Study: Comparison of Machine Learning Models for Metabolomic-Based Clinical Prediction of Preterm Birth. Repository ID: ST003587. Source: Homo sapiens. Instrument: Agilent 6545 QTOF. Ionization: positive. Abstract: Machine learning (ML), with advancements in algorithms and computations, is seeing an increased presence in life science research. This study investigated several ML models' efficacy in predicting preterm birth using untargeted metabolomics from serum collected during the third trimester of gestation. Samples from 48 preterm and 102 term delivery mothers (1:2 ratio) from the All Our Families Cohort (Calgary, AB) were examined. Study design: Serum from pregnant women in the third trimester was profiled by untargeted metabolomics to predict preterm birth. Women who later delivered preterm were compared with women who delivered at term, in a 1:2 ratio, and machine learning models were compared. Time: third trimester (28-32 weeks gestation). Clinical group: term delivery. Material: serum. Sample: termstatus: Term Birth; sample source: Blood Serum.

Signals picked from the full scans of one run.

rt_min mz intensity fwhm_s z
7.25 195.137 8.1e2 5 -
7.25 441.207 7.1e2 6 -
7.26 345.223 2.9e3 7 1
7.26 57.069 2.2e3 5 -
7.26 291.155 1.2e3 22 -
7.26 157.083 9.8e2 10 -
7.26 375.220 9.5e2 3 2
7.26 248.117 9.3e2 3 -
7.26 531.282 8.5e2 3 -
7.26 329.170 7.4e2 5 -
7.26 565.337 6.4e2 10 -
7.26 521.261 2.0e3 3 1
7.26 233.114 1.8e3 4 -
7.26 170.083 1.5e3 4 -
7.26 490.220 1.0e3 3 1
7.26 190.001 7.9e2 4 -
7.26 175.080 7.9e2 5 -
7.26 538.252 7.4e2 3 -
7.26 112.990 6.8e2 5 -
7.27 172.027 3.3e3 4 -
7.27 188.000 2.1e3 4 -
7.27 109.101 1.4e3 4 -
7.27 230.143 1.0e3 3 2
7.27 246.118 8.1e2 3 -
7.27 275.123 7.6e2 17 -
7.27 145.122 6.3e2 3 -
7.27 320.101 4.2e3 4 1
7.27 150.072 1.7e3 5 2
7.27 371.097 6.3e2 4 -
7.28 313.096 1.6e3 5 1
7.28 255.116 1.1e3 4 -
7.28 326.119 8.1e2 3 -
7.28 342.152 7.7e2 3 -
7.28 208.169 3.1e3 4 1
7.28 249.109 1.2e3 11 -
7.28 327.140 1.1e3 6 -
7.29 386.252 1.2e3 3 1
7.29 283.151 1.0e3 5 -
7.29 191.104 6.3e2 5 -
7.30 258.111 6.3e2 5 -
7.31 389.249 4.0e3 10 -
7.31 265.176 3.4e3 7 -
7.31 433.274 2.6e3 12 1
7.31 295.069 1.6e3 3 -
7.31 410.288 1.6e3 3 1
7.31 418.234 6.8e2 12 -
7.32 247.129 4.1e3 4 1
7.33 219.098 6.4e2 8 -
7.34 193.120 1.2e3 6 -
7.34 255.156 6.4e2 6 -
7.35 91.504 1.2e3 57 -
7.35 185.153 7.1e2 4 -
7.36 163.075 5.2e3 4 1
7.36 329.195 1.4e3 4 -
7.36 105.033 1.3e3 4 -
7.36 139.041 9.0e2 3 -
7.37 69.994 1.5e3 36 -
7.37 390.248 2.8e3 4 1
7.37 159.554 1.7e3 4 2
7.37 216.097 1.6e3 3 -
7.37 323.079 1.2e3 3 -
7.37 70.991 7.3e2 8 -
7.38 391.208 3.3e3 4 1
7.38 90.507 2.8e3 69 -
7.38 355.210 2.6e3 3 1
7.38 206.088 1.8e3 3 -
7.38 169.053 1.5e3 3 -
7.38 271.049 1.5e3 3 -
7.38 199.180 1.3e3 3 -
7.38 337.198 1.2e3 6 -
7.38 243.054 1.2e3 3 -
7.38 210.079 1.2e3 3 -
7.38 355.143 1.0e3 2 -
7.38 221.162 7.1e2 4 -
7.38 411.177 6.8e2 4 -
7.38 337.161 5.0e3 5 1
7.38 311.182 4.0e3 5 1
7.38 296.255 1.0e3 5 -
7.39 158.153 1.1e3 3 -
7.39 342.262 7.7e2 3 -
7.39 215.604 6.2e2 2 -
7.40 205.143 9.7e2 3 -
7.40 283.653 8.9e2 2 -
7.40 402.168 8.8e2 2 -
7.40 87.044 7.8e2 3 -
7.40 387.204 7.6e2 2 -
7.41 172.028 4.0e3 9 -
7.41 263.122 3.8e3 7 -
7.41 605.355 6.9e2 3 -
7.42 367.172 4.2e3 4 1
7.42 230.247 1.2e3 4 -
7.42 315.163 1.1e3 3 -
7.42 112.990 1.0e3 9 -
7.42 318.167 7.7e2 4 -
7.43 248.117 2.8e3 4 2
7.43 257.106 1.8e3 5 1
7.43 357.192 1.3e3 4 2
7.43 511.232 9.7e2 4 1
7.43 191.996 9.6e2 5 -
7.43 299.145 9.1e2 6 -
